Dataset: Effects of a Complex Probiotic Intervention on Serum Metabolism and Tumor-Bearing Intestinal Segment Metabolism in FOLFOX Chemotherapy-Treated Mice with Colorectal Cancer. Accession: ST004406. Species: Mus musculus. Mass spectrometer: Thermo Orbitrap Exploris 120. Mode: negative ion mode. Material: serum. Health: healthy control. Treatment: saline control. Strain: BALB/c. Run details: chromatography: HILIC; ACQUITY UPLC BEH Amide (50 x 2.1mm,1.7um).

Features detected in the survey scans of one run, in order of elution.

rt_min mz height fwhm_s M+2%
1.89 112.015 1.9e5 11 -
1.90 1145.680 1.6e6 4 74
1.90 664.377 1.2e6 4 -
1.90 1169.676 1.1e6 3 -
1.90 777.571 9.8e5 3 -
1.90 103.035 6.7e5 7 -
1.90 588.329 4.2e5 3 -
1.90 211.108 3.6e5 10 -
1.90 237.089 3.5e5 3 -
1.90 775.557 3.5e5 3 -
1.90 460.281 2.4e5 3 -
1.90 999.637 2.1e5 3 -
1.91 293.174 1.2e6 20 -
1.91 869.550 1.1e6 3 -
1.91 98.024 8.0e5 20 -
1.91 565.360 7.3e5 5 -
1.91 437.265 6.3e5 2 -
1.91 680.351 5.8e5 5 -
1.91 612.384 5.3e5 9 -
1.92 101.061 1.8e6 3 -
1.92 1123.689 1.8e6 5 -
1.92 897.540 1.5e6 3 -
1.92 1079.666 1.3e6 3 -
1.92 101.172 8.8e5 3 -
1.92 327.231 5.1e5 35 -
1.93 98.729 1.8e6 5 -
1.93 600.327 1.7e6 5 -
1.93 221.640 1.4e6 3 -
1.93 967.548 1.0e6 3 -
1.93 123.901 6.5e5 21 -
1.94 596.424 6.3e5 6 -
1.94 253.216 5.8e5 38 -
1.94 99.008 3.3e5 8 -
1.96 73.029 5.6e5 20 -
1.97 506.323 1.5e6 5 -
1.97 782.492 1.4e6 4 -
1.97 1053.651 1.2e6 5 -
1.97 566.345 1.1e6 5 -
1.97 249.087 9.7e5 2 -
1.97 284.266 8.0e5 86 -
1.98 580.322 1.7e6 3 -
1.98 1063.689 1.2e6 3 -
1.98 119.297 9.5e5 3 -
1.98 494.321 8.0e5 5 -
1.98 928.564 6.4e5 3 -
1.98 660.347 5.5e5 4 -
1.98 119.409 5.4e5 3 -
1.99 116.631 1.3e6 3 -
1.99 537.328 1.3e6 4 -
1.99 103.035 7.7e5 5 -
1.99 138.587 7.4e5 4 -
1.99 211.108 4.3e5 3 -
1.99 214.107 4.3e5 4 -
1.99 435.249 3.8e5 4 -
1.99 760.510 3.7e5 3 -
1.99 210.016 2.5e5 4 -
1.99 236.104 2.2e5 4 -
1.99 215.013 2.0e5 6 -
2.00 576.329 1.6e6 5 -
2.00 831.499 1.2e6 3 -
2.00 568.394 9.7e5 4 -
2.00 1047.660 9.2e5 3 -
2.00 999.636 9.2e5 3 -
2.00 904.563 7.2e5 3 -
2.00 116.742 6.5e5 3 -
2.00 1071.656 5.8e5 3 -
2.00 219.174 4.2e5 19 -
2.00 113.024 3.9e5 4 -
2.00 97.040 2.4e5 3 -
2.00 129.055 2.3e5 5 -
2.00 241.216 1.7e5 23 -
2.01 1052.644 1.8e6 4 -
2.01 652.320 1.5e6 4 -
2.01 119.034 1.2e6 4 -
2.01 409.234 1.1e6 5 -
2.01 117.055 1.0e6 4 -
2.01 158.060 9.0e5 20 -
2.01 498.260 8.8e5 4 -
2.01 1054.653 4.2e5 3 -
2.01 712.334 3.9e5 5 -
2.01 158.081 3.5e5 3 -
2.01 106.040 2.8e5 3 -
2.01 761.578 2.5e5 3 -
2.01 281.239 1.1e5 6 -
2.02 494.359 1.7e6 3 -
2.02 807.499 1.7e6 3 -
2.02 466.292 1.5e6 3 -
2.02 528.284 9.2e5 4 -
2.02 612.301 5.5e5 3 -
2.02 325.087 4.2e5 14 -
2.02 201.024 3.5e5 5 -
2.02 151.060 3.2e5 3 -
2.02 121.029 2.4e5 14 -
2.03 947.604 1.4e6 3 -
2.03 582.339 1.1e6 2 -
2.03 570.339 1.0e6 3 -
2.03 810.523 7.0e5 7 -
2.03 247.012 6.3e5 9 -
2.03 529.288 5.3e5 3 -
2.03 543.304 4.4e5 3 -
